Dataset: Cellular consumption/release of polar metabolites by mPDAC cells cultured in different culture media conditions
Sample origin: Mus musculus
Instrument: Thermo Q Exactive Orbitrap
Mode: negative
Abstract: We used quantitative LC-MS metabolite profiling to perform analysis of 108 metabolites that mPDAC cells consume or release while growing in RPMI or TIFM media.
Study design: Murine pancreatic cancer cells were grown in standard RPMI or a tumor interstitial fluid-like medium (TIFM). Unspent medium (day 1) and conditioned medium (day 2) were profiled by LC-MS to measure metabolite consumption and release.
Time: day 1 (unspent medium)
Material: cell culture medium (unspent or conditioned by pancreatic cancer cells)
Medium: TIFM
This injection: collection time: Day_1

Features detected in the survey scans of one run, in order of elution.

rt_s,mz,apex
275,267.093,4.3e4
275,194.942,2.3e4
277,415.982,3.7e4
277,104.005,2.1e4
278,242.015,2.7e5
278,270.891,3.1e4
279,420.858,2.1e4
279,220.104,2.0e4
280,274.883,5.7e4
280,197.960,3.4e4
280,159.474,3.2e4
280,332.862,2.2e4
280,186.042,2.2e4
280,334.956,2.1e4
281,335.905,2.8e4
281,137.968,2.0e4
283,94.985,3.3e4
283,485.137,2.7e4
284,338.898,2.2e4
285,76.971,1.2e5
287,310.905,4.6e4
287,414.879,3.3e4
287,280.117,2.2e4
289,252.886,8.0e4
289,277.966,4.5e4
289,159.478,3.1e4
289,351.863,2.4e4
289,248.082,2.1e4
290,411.093,6.8e4
290,118.034,5.3e4
290,513.169,2.3e4
291,254.884,8.5e4
291,229.003,2.8e4
291,499.153,2.8e4
291,380.909,2.6e4
292,139.065,2.4e5
292,110.977,2.2e5
292,90.020,2.1e5
292,389.095,4.7e4
292,94.978,4.4e4
